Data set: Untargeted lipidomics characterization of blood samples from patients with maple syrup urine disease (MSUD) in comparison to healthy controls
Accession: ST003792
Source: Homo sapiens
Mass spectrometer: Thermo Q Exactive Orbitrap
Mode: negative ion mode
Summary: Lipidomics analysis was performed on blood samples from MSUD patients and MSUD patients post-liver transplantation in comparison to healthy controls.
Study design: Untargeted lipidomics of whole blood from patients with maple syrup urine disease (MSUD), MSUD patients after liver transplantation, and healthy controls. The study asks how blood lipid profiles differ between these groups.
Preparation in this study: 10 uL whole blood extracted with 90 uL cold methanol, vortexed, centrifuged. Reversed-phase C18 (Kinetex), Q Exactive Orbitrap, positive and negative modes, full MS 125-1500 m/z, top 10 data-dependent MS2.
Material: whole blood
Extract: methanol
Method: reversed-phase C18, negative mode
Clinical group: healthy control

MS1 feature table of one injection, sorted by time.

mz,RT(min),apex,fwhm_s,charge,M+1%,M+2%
311.1849,4.25,2.4e4,27,-,-,-
613.3960,4.25,2.2e4,6,-,-,-
299.1139,4.25,1.7e4,15,-,-,-
341.1458,4.25,1.6e4,4,-,-,-
310.1777,4.28,2.0e4,20,-,-,-
426.1862,4.28,1.5e4,5,-,-,-
789.6130,4.28,2.0e4,3,-,-,-
767.5431,4.28,1.9e4,10,-,-,-
843.6597,4.28,1.9e4,6,-,-,-
275.1502,4.28,1.6e4,8,-,-,-
399.1172,4.29,2.3e4,26,-,-,-
445.2413,4.29,1.8e4,10,-,-,-
459.2258,4.29,1.8e4,22,-,-,-
127.0386,4.30,1.5e4,3,-,-,-
144.0443,4.31,1.7e4,20,-,-,-
165.1023,4.31,1.5e4,3,-,-,-
385.1017,4.32,2.4e4,43,-,-,-
384.0788,4.32,2.1e4,32,-,-,-
515.3895,4.32,1.6e4,6,-,-,-
214.1525,4.32,1.6e4,4,-,-,-
303.1087,4.33,2.2e4,5,-,-,-
313.1297,4.33,1.9e4,8,-,-,-
557.3335,4.33,1.6e4,5,-,-,-
131.0336,4.33,1.5e4,7,-,-,-
225.0251,4.33,1.5e4,3,-,-,-
674.2195,4.34,3.4e4,39,-,-,-
659.3429,4.34,2.6e4,24,-,-,-
389.1821,4.34,2.3e4,13,-,-,-
297.1707,4.34,2.0e4,15,-,-,-
571.3488,4.34,1.8e4,10,-,-,-
285.1710,4.34,1.7e4,5,-,-,-
269.1033,4.34,1.6e4,5,-,-,-
645.3266,4.34,1.6e4,3,-,-,-
271.1917,4.34,1.6e4,14,-,-,-
428.8738,4.34,1.6e4,13,-,-,-
197.0274,4.34,1.5e4,5,-,-,-
614.3580,4.35,1.6e4,5,-,-,-
341.2232,4.35,1.4e4,5,-,-,-
317.1245,4.37,2.2e4,35,-,-,-
271.1553,4.37,1.9e4,28,-,-,-
